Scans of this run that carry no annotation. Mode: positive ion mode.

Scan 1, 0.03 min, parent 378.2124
{(97.030,55%)  (99.110,85%)  (109.117,14%)  (111.111,34%)  (113.039,57%)  (115.145,73%)  (123.125,37%)  (124.146,13%)  (125.118,15%)  (131.097,15%)  (137.155,23%)  (157.055,50%)  (248.172,67%)  (264.256,14%)  (343.309,23%)  (359.364,17%)  (360.311,100%)  (361.255,98%)}

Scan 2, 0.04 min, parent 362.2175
{(93.106,3%)  (95.086,4%)  (99.086,11%)  (123.107,8%)  (157.148,10%)  (169.115,3%)  (171.140,3%)  (181.061,4%)  (215.233,3%)  (232.163,4%)  (278.317,3%)  (281.098,3%)  (285.223,4%)  (287.128,3%)  (299.267,3%)  (302.218,5%)  (327.305,10%)  (345.113,100%)}

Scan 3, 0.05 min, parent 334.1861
{(97.050,26%)  (99.060,11%)  (101.077,26%)  (109.138,12%)  (111.108,14%)  (113.108,21%)  (123.065,18%)  (149.049,17%)  (157.096,28%)  (159.126,11%)  (167.058,11%)  (169.086,30%)  (204.115,10%)  (257.147,11%)  (276.261,14%)  (299.193,12%)  (316.265,55%)  (317.153,100%)}

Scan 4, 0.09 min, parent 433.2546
{(99.104,10%)  (109.094,5%)  (111.079,7%)  (127.138,5%)  (141.177,6%)  (303.163,7%)  (313.248,5%)  (319.154,6%)  (345.330,10%)  (373.153,16%)  (375.357,13%)  (382.194,5%)  (387.256,6%)  (389.363,7%)  (397.259,13%)  (398.303,19%)  (415.300,97%)  (416.324,100%)}

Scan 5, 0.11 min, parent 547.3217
{(123.128,13%)  (315.215,14%)  (341.282,16%)  (343.242,19%)  (357.263,15%)  (415.439,13%)  (417.169,61%)  (427.215,16%)  (449.131,17%)  (459.281,34%)  (487.116,19%)  (489.337,16%)  (511.455,13%)  (512.411,35%)  (528.759,16%)  (529.366,100%)  (530.326,72%)  (538.952,16%)}

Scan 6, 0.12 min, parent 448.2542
{(97.116,11%)  (99.122,16%)  (109.139,15%)  (113.090,16%)  (115.142,22%)  (123.085,14%)  (127.081,8%)  (141.062,15%)  (157.046,14%)  (169.126,33%)  (204.212,10%)  (301.186,9%)  (318.241,39%)  (371.236,17%)  (413.181,27%)  (429.208,7%)  (430.332,30%)  (431.246,100%)}

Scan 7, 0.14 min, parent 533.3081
{(255.116,21%)  (343.232,24%)  (345.216,14%)  (403.250,48%)  (413.282,20%)  (435.118,24%)  (445.308,23%)  (457.299,17%)  (459.337,12%)  (473.429,23%)  (475.368,21%)  (487.295,14%)  (497.201,19%)  (498.451,33%)  (515.260,97%)  (516.332,52%)  (522.120,17%)  (524.881,100%)}

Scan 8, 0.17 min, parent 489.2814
{(123.043,16%)  (283.173,11%)  (285.145,12%)  (357.268,10%)  (359.263,31%)  (369.322,15%)  (391.159,13%)  (401.302,12%)  (415.328,10%)  (427.410,11%)  (429.232,20%)  (431.375,24%)  (453.321,21%)  (454.323,27%)  (470.500,27%)  (471.375,100%)  (472.327,96%)  (480.968,75%)}

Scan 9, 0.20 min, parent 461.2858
{(123.103,7%)  (255.170,17%)  (269.171,7%)  (329.215,18%)  (341.269,17%)  (363.155,13%)  (384.285,9%)  (387.253,8%)  (399.348,7%)  (401.348,13%)  (403.322,8%)  (405.318,9%)  (415.417,10%)  (425.496,12%)  (426.373,11%)  (442.477,12%)  (443.373,100%)  (444.400,64%)}

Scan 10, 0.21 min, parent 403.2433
{(123.137,8%)  (137.181,9%)  (253.268,8%)  (255.116,13%)  (269.321,6%)  (271.148,25%)  (283.144,13%)  (291.178,7%)  (305.202,6%)  (315.275,9%)  (329.304,16%)  (343.108,16%)  (345.201,10%)  (357.377,7%)  (361.362,7%)  (368.427,6%)  (385.211,100%)  (386.260,75%)}

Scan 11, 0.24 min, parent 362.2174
{(97.127,12%)  (99.119,29%)  (101.000,6%)  (111.050,11%)  (113.050,14%)  (115.146,7%)  (123.132,6%)  (139.115,5%)  (157.115,19%)  (181.180,5%)  (215.149,4%)  (232.253,8%)  (295.167,4%)  (299.284,4%)  (317.207,4%)  (327.228,10%)  (344.263,22%)  (345.175,100%)}

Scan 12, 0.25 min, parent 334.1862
{(95.123,10%)  (97.082,27%)  (99.016,17%)  (101.126,31%)  (109.104,10%)  (113.086,12%)  (123.158,15%)  (125.101,11%)  (131.042,8%)  (149.054,18%)  (153.119,8%)  (157.012,23%)  (169.175,24%)  (171.187,24%)  (274.317,11%)  (299.224,12%)  (316.215,49%)  (317.164,100%)}

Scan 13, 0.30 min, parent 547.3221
{(197.190,12%)  (237.242,15%)  (269.145,12%)  (345.245,13%)  (357.293,18%)  (417.393,74%)  (427.353,13%)  (449.159,21%)  (459.250,15%)  (471.321,15%)  (487.263,29%)  (489.216,26%)  (501.340,14%)  (511.415,17%)  (512.348,29%)  (528.741,36%)  (529.397,100%)  (530.330,71%)}

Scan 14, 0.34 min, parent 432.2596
{(137.055,7%)  (181.205,6%)  (213.087,7%)  (289.251,7%)  (303.223,7%)  (313.258,9%)  (345.206,9%)  (356.306,9%)  (373.300,18%)  (375.224,9%)  (382.301,6%)  (386.788,6%)  (389.256,14%)  (397.470,13%)  (398.305,11%)  (414.495,8%)  (415.318,92%)  (416.340,100%)}

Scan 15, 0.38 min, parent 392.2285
{(97.128,19%)  (109.124,12%)  (111.049,13%)  (113.008,28%)  (115.124,17%)  (123.038,10%)  (127.152,11%)  (149.014,12%)  (157.131,25%)  (169.133,10%)  (262.283,10%)  (329.312,11%)  (332.407,12%)  (356.320,11%)  (357.200,30%)  (373.363,13%)  (374.310,80%)  (375.234,100%)}

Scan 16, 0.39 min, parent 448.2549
{(97.086,10%)  (109.122,9%)  (111.043,10%)  (113.112,12%)  (115.050,15%)  (123.099,19%)  (157.097,14%)  (169.179,25%)  (187.078,7%)  (318.324,35%)  (371.315,11%)  (381.324,7%)  (388.071,7%)  (412.270,9%)  (413.328,28%)  (429.464,12%)  (430.356,28%)  (431.235,100%)}

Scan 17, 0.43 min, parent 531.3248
{(253.162,18%)  (255.175,23%)  (325.218,17%)  (341.139,16%)  (401.189,81%)  (411.141,24%)  (427.282,16%)  (433.101,28%)  (443.211,36%)  (454.304,16%)  (455.311,17%)  (457.312,22%)  (471.261,22%)  (473.152,34%)  (487.313,22%)  (496.354,29%)  (513.284,100%)  (514.365,69%)}

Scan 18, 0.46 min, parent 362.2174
{(99.090,24%)  (101.070,10%)  (111.120,15%)  (113.132,19%)  (115.128,9%)  (123.039,15%)  (127.122,5%)  (141.113,4%)  (157.202,7%)  (181.195,6%)  (215.062,5%)  (232.193,11%)  (285.162,5%)  (299.272,4%)  (302.156,5%)  (327.340,11%)  (344.229,25%)  (345.299,100%)}

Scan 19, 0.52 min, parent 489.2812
{(169.152,7%)  (255.110,7%)  (283.062,11%)  (359.232,15%)  (369.230,17%)  (391.103,14%)  (401.221,16%)  (412.269,11%)  (415.299,9%)  (429.275,17%)  (431.259,9%)  (443.354,10%)  (445.408,14%)  (453.388,12%)  (454.418,21%)  (471.222,100%)  (472.319,71%)  (480.816,50%)}

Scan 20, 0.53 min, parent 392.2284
{(97.056,22%)  (99.028,21%)  (101.130,11%)  (109.115,15%)  (110.959,10%)  (113.040,26%)  (123.106,14%)  (127.027,13%)  (157.082,22%)  (171.147,13%)  (279.196,10%)  (329.267,14%)  (332.246,11%)  (341.179,14%)  (357.145,31%)  (373.368,13%)  (374.284,63%)  (375.258,100%)}

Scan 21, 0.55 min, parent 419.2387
{(97.065,9%)  (99.044,8%)  (109.109,7%)  (113.060,8%)  (123.022,7%)  (123.041,8%)  (123.080,9%)  (142.174,7%)  (195.782,7%)  (209.151,7%)  (233.139,7%)  (331.188,9%)  (352.359,8%)  (359.185,10%)  (363.130,6%)  (401.186,7%)  (401.307,10%)  (419.234,100%)}

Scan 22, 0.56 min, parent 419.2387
{(97.134,7%)  (123.063,7%)  (127.161,8%)  (271.110,8%)  (275.238,8%)  (321.006,8%)  (331.255,9%)  (345.313,12%)  (359.306,19%)  (361.233,13%)  (363.291,11%)  (373.302,14%)  (375.203,14%)  (383.317,14%)  (384.350,8%)  (400.434,10%)  (401.343,100%)  (402.339,49%)}

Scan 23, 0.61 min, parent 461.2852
{(123.077,8%)  (255.157,18%)  (269.101,9%)  (303.278,6%)  (305.073,8%)  (329.281,12%)  (331.201,6%)  (341.319,16%)  (363.120,9%)  (387.247,7%)  (401.168,11%)  (403.295,12%)  (415.255,9%)  (417.246,14%)  (425.436,6%)  (426.263,13%)  (443.160,100%)  (444.242,83%)}

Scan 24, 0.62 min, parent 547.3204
{(255.065,10%)  (269.224,12%)  (303.205,9%)  (357.254,9%)  (417.331,40%)  (427.275,21%)  (443.298,10%)  (449.237,12%)  (459.465,12%)  (471.241,9%)  (487.309,14%)  (501.467,11%)  (503.318,10%)  (511.470,12%)  (512.359,21%)  (528.546,24%)  (529.381,100%)  (530.255,39%)}

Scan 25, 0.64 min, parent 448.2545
{(97.076,15%)  (99.125,20%)  (101.095,12%)  (109.137,10%)  (113.059,18%)  (115.125,20%)  (123.125,24%)  (125.154,11%)  (141.059,15%)  (157.117,20%)  (165.120,9%)  (169.084,31%)  (318.257,46%)  (371.281,15%)  (381.239,9%)  (413.215,40%)  (430.479,29%)  (431.258,100%)}

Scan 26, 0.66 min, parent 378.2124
{(95.053,15%)  (97.093,35%)  (98.954,58%)  (101.075,22%)  (111.082,36%)  (113.093,42%)  (115.146,56%)  (123.047,26%)  (142.158,15%)  (157.131,47%)  (231.126,11%)  (248.132,35%)  (336.349,11%)  (342.246,11%)  (343.231,36%)  (359.340,11%)  (360.273,100%)  (361.229,76%)}

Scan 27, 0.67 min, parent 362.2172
{(97.067,24%)  (99.114,31%)  (111.150,8%)  (113.095,25%)  (115.136,15%)  (123.124,10%)  (141.143,8%)  (153.154,6%)  (157.098,23%)  (171.002,9%)  (181.235,7%)  (214.989,12%)  (232.282,5%)  (295.238,6%)  (302.352,5%)  (327.148,15%)  (344.390,31%)  (345.169,100%)}

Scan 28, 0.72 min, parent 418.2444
{(275.165,9%)  (289.266,7%)  (299.185,5%)  (303.276,7%)  (305.234,7%)  (319.164,5%)  (321.139,6%)  (342.198,7%)  (347.371,5%)  (359.300,13%)  (361.314,10%)  (373.420,15%)  (375.341,9%)  (383.401,15%)  (384.393,10%)  (391.447,6%)  (401.264,100%)  (402.309,41%)}

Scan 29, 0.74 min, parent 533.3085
{(213.114,10%)  (255.173,13%)  (329.241,9%)  (343.231,11%)  (403.244,39%)  (413.099,15%)  (419.264,14%)  (435.229,16%)  (445.369,17%)  (457.333,9%)  (459.345,10%)  (473.378,24%)  (475.333,17%)  (497.354,10%)  (498.329,23%)  (515.227,100%)  (516.286,48%)  (524.849,57%)}

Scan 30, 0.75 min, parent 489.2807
{(283.148,13%)  (301.179,13%)  (357.257,20%)  (359.338,34%)  (369.281,18%)  (401.242,22%)  (415.252,12%)  (429.308,15%)  (431.288,23%)  (433.202,13%)  (443.368,19%)  (445.385,14%)  (453.174,19%)  (454.305,16%)  (470.318,16%)  (471.314,100%)  (472.267,76%)  (480.789,68%)}

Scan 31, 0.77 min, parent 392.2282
{(97.116,27%)  (101.115,14%)  (113.104,34%)  (115.118,16%)  (123.149,21%)  (127.043,15%)  (141.151,16%)  (149.114,15%)  (157.004,44%)  (262.091,13%)  (329.215,20%)  (332.247,21%)  (341.237,13%)  (356.294,18%)  (357.203,39%)  (373.445,22%)  (374.339,77%)  (375.160,100%)}

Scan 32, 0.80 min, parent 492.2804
{(111.078,17%)  (113.141,23%)  (123.053,19%)  (137.134,15%)  (141.174,13%)  (157.156,34%)  (169.152,13%)  (171.108,13%)  (181.007,15%)  (248.142,13%)  (362.325,40%)  (432.393,33%)  (434.363,14%)  (456.453,14%)  (457.440,31%)  (473.410,27%)  (474.305,90%)  (475.278,100%)}

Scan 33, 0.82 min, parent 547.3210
{(303.249,13%)  (357.326,11%)  (359.241,11%)  (361.229,9%)  (415.189,10%)  (417.277,52%)  (427.226,14%)  (449.172,12%)  (459.274,15%)  (470.431,10%)  (471.333,11%)  (487.322,17%)  (489.309,28%)  (501.428,10%)  (511.328,10%)  (512.427,21%)  (529.303,100%)  (530.408,53%)}

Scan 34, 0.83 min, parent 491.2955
{(261.121,6%)  (272.967,6%)  (307.244,8%)  (361.244,10%)  (377.347,8%)  (393.139,8%)  (403.268,13%)  (417.229,6%)  (429.347,13%)  (431.340,14%)  (433.383,14%)  (445.409,9%)  (447.434,10%)  (455.426,9%)  (456.299,17%)  (473.261,100%)  (474.342,51%)  (491.298,10%)}

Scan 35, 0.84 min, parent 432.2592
{(97.104,3%)  (99.041,7%)  (111.085,4%)  (113.024,7%)  (123.086,5%)  (127.068,3%)  (137.013,3%)  (153.071,3%)  (157.150,4%)  (167.096,3%)  (169.130,5%)  (171.083,4%)  (227.184,3%)  (302.194,6%)  (355.245,4%)  (381.287,5%)  (397.194,10%)  (415.261,100%)}

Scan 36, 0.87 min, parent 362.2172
{(97.118,12%)  (99.077,22%)  (101.112,10%)  (111.111,6%)  (113.057,17%)  (115.053,9%)  (121.162,5%)  (123.115,12%)  (141.181,6%)  (157.085,15%)  (169.102,7%)  (181.083,7%)  (232.208,4%)  (287.234,7%)  (302.129,5%)  (327.174,9%)  (344.254,15%)  (345.186,100%)}

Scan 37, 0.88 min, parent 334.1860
{(97.083,33%)  (99.100,17%)  (101.078,30%)  (109.101,23%)  (113.137,17%)  (115.103,14%)  (123.140,17%)  (131.008,12%)  (149.168,20%)  (157.136,12%)  (167.126,11%)  (169.157,23%)  (171.179,30%)  (204.211,14%)  (298.290,11%)  (299.178,20%)  (316.145,54%)  (317.146,100%)}

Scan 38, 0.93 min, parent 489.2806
{(255.089,11%)  (269.199,10%)  (283.158,15%)  (285.051,10%)  (341.201,10%)  (359.180,24%)  (369.179,11%)  (401.237,19%)  (429.274,24%)  (431.316,13%)  (443.397,12%)  (445.471,12%)  (453.305,15%)  (454.382,13%)  (470.686,35%)  (471.359,100%)  (472.340,73%)  (480.785,52%)}

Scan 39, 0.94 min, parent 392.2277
{(97.058,16%)  (99.110,36%)  (109.080,12%)  (111.140,18%)  (113.044,29%)  (115.079,18%)  (123.120,16%)  (137.050,12%)  (157.132,33%)  (169.064,12%)  (262.143,16%)  (329.300,12%)  (332.345,11%)  (341.294,16%)  (357.150,52%)  (373.353,22%)  (374.315,87%)  (375.211,100%)}

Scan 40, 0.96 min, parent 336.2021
{(115.115,8%)  (123.090,13%)  (140.995,10%)  (157.108,9%)  (164.172,13%)  (192.138,11%)  (206.254,6%)  (222.219,14%)  (248.272,7%)  (262.331,6%)  (276.329,18%)  (278.320,9%)  (282.295,6%)  (285.283,11%)  (300.251,17%)  (301.203,13%)  (318.255,100%)  (319.174,46%)}

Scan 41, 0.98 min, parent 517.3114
{(255.200,25%)  (311.209,23%)  (313.187,18%)  (327.154,31%)  (329.165,18%)  (385.222,19%)  (387.136,61%)  (397.138,30%)  (419.028,21%)  (429.308,38%)  (440.243,19%)  (457.326,32%)  (458.788,16%)  (459.492,23%)  (481.254,20%)  (482.349,49%)  (499.258,93%)  (500.323,100%)}

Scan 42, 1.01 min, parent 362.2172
{(99.051,25%)  (111.121,6%)  (115.124,9%)  (137.179,4%)  (141.097,3%)  (157.158,9%)  (209.193,4%)  (232.280,7%)  (271.205,4%)  (285.164,4%)  (299.049,4%)  (317.237,4%)  (318.125,4%)  (327.342,7%)  (334.275,3%)  (343.314,4%)  (344.397,30%)  (345.343,100%)}

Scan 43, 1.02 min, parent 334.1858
{(97.097,40%)  (99.108,17%)  (101.038,38%)  (113.069,26%)  (115.051,47%)  (125.115,10%)  (141.167,13%)  (149.105,27%)  (155.189,14%)  (157.149,17%)  (167.033,23%)  (169.130,26%)  (171.020,17%)  (187.082,14%)  (204.202,14%)  (299.209,24%)  (316.151,77%)  (317.177,100%)}

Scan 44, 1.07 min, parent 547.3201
{(123.096,14%)  (315.099,12%)  (359.234,15%)  (399.335,12%)  (417.303,68%)  (427.167,16%)  (449.246,23%)  (459.278,18%)  (471.334,17%)  (487.220,33%)  (489.192,28%)  (501.488,12%)  (503.222,12%)  (511.344,19%)  (512.281,32%)  (528.683,25%)  (529.365,100%)  (530.290,55%)}

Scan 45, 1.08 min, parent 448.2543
{(99.059,23%)  (109.068,17%)  (111.047,13%)  (113.146,17%)  (115.042,21%)  (123.064,18%)  (141.084,18%)  (157.065,22%)  (169.067,44%)  (204.182,16%)  (318.284,44%)  (371.225,13%)  (381.311,14%)  (397.292,14%)  (413.239,35%)  (429.243,14%)  (430.326,41%)  (431.245,100%)}

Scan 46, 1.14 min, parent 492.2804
{(111.112,21%)  (113.114,23%)  (115.048,18%)  (123.129,35%)  (125.103,12%)  (141.158,12%)  (157.122,26%)  (248.176,13%)  (345.298,17%)  (362.199,79%)  (425.315,14%)  (432.125,58%)  (439.241,16%)  (456.401,20%)  (457.273,45%)  (473.516,37%)  (474.397,89%)  (475.319,100%)}

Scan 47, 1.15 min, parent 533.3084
{(255.175,12%)  (269.167,10%)  (403.293,25%)  (413.258,22%)  (419.257,9%)  (435.322,15%)  (445.303,10%)  (456.276,9%)  (457.510,10%)  (471.426,11%)  (473.327,26%)  (475.281,16%)  (497.314,17%)  (498.302,16%)  (515.329,100%)  (516.322,53%)  (522.069,12%)  (524.836,27%)}

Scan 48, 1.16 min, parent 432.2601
{(123.094,7%)  (127.158,8%)  (275.207,8%)  (303.212,9%)  (313.141,6%)  (321.100,6%)  (333.225,6%)  (335.132,7%)  (345.201,9%)  (359.202,8%)  (373.300,10%)  (375.354,7%)  (382.247,6%)  (387.345,13%)  (397.071,10%)  (398.243,16%)  (415.223,90%)  (416.200,100%)}

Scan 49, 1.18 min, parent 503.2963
{(123.108,7%)  (227.069,6%)  (343.127,8%)  (345.235,6%)  (371.340,12%)  (373.299,13%)  (383.209,12%)  (405.020,18%)  (415.244,17%)  (429.349,10%)  (440.927,7%)  (443.423,14%)  (445.410,14%)  (459.268,12%)  (467.326,15%)  (468.347,22%)  (485.295,100%)  (486.289,53%)}

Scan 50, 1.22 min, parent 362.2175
{(95.128,3%)  (97.040,21%)  (99.099,25%)  (101.123,14%)  (113.068,15%)  (115.057,9%)  (123.135,8%)  (141.174,4%)  (157.150,9%)  (215.195,5%)  (227.163,4%)  (232.147,8%)  (285.215,5%)  (295.305,4%)  (311.341,5%)  (327.102,4%)  (344.281,21%)  (345.181,100%)}

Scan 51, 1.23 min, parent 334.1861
{(97.083,31%)  (99.088,15%)  (111.087,9%)  (113.082,17%)  (115.130,32%)  (123.089,12%)  (149.112,14%)  (157.068,17%)  (167.142,8%)  (169.055,16%)  (171.118,21%)  (274.238,12%)  (275.086,10%)  (298.216,9%)  (299.241,19%)  (306.359,8%)  (316.273,50%)  (317.164,100%)}

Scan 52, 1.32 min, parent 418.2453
{(91.031,48%)  (104.032,57%)  (105.118,45%)  (113.059,49%)  (123.081,100%)  (151.077,47%)  (153.090,50%)  (156.809,45%)  (186.063,54%)  (311.864,47%)  (338.744,44%)  (339.062,44%)  (347.818,61%)  (401.281,63%)}

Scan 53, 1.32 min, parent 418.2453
{(169.181,6%)  (213.072,8%)  (305.246,7%)  (331.302,6%)  (342.343,6%)  (343.198,6%)  (345.248,8%)  (355.368,8%)  (357.394,7%)  (359.234,14%)  (361.272,8%)  (363.120,6%)  (373.329,12%)  (383.368,10%)  (384.272,15%)  (400.405,8%)  (401.264,100%)  (402.250,42%)}

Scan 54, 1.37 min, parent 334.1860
{(99.036,14%)  (109.047,11%)  (111.143,16%)  (113.124,12%)  (115.053,20%)  (149.114,21%)  (155.153,8%)  (157.108,16%)  (167.009,27%)  (169.073,22%)  (171.089,25%)  (204.172,10%)  (258.116,7%)  (274.154,9%)  (288.360,8%)  (299.186,10%)  (316.215,45%)  (317.139,100%)}

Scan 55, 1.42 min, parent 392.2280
{(97.099,15%)  (99.025,24%)  (111.118,8%)  (113.050,20%)  (115.077,17%)  (123.066,9%)  (157.114,20%)  (171.143,12%)  (243.081,6%)  (262.161,11%)  (329.296,15%)  (332.247,9%)  (347.274,7%)  (356.362,8%)  (357.205,33%)  (373.309,14%)  (374.286,78%)  (375.196,100%)}

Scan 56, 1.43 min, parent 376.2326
{(97.020,10%)  (99.011,34%)  (101.065,7%)  (109.078,6%)  (111.076,9%)  (113.068,9%)  (115.042,6%)  (123.117,8%)  (141.025,7%)  (155.151,4%)  (157.044,56%)  (169.184,8%)  (171.204,6%)  (271.109,5%)  (299.107,10%)  (341.131,39%)  (358.388,24%)  (359.197,100%)}

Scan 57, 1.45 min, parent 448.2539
{(97.135,13%)  (99.077,17%)  (109.016,13%)  (111.113,12%)  (113.097,18%)  (115.056,26%)  (123.106,15%)  (125.089,9%)  (141.040,13%)  (157.124,15%)  (169.068,28%)  (318.167,47%)  (371.147,14%)  (395.158,10%)  (413.289,38%)  (429.279,17%)  (430.393,38%)  (431.231,100%)}

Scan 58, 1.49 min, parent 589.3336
{(251.102,10%)  (269.205,14%)  (329.197,13%)  (345.122,12%)  (399.330,16%)  (401.259,18%)  (459.291,51%)  (491.231,32%)  (495.362,13%)  (501.314,26%)  (513.393,22%)  (515.342,14%)  (529.322,27%)  (531.354,29%)  (553.464,14%)  (554.364,26%)  (571.270,100%)  (572.320,53%)}

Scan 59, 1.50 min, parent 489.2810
{(269.171,8%)  (283.145,12%)  (359.302,18%)  (369.276,12%)  (391.264,13%)  (401.361,15%)  (412.488,8%)  (415.298,9%)  (427.425,9%)  (429.328,13%)  (431.291,25%)  (443.442,10%)  (453.292,17%)  (454.353,23%)  (457.358,8%)  (471.388,100%)  (472.364,61%)  (480.972,50%)}

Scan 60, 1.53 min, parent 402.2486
{(123.152,10%)  (197.150,9%)  (211.196,9%)  (271.210,9%)  (283.123,18%)  (305.061,12%)  (326.221,10%)  (329.282,10%)  (343.213,14%)  (345.277,9%)  (347.149,10%)  (357.256,14%)  (359.245,10%)  (367.328,13%)  (368.290,9%)  (375.240,10%)  (385.161,100%)  (386.242,60%)}

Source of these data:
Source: Homo sapiens
Instrument: LTQ Orbitrap Velos
Treatment: Ebola virus infection
Extract: chloroform/methanol lipid phase (MPLEx)
Method: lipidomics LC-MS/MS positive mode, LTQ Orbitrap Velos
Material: hepatocarcinoma cell line cells
Time: 0 h
Data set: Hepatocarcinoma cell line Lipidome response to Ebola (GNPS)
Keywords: omics, lipidomics, Ebola
Repository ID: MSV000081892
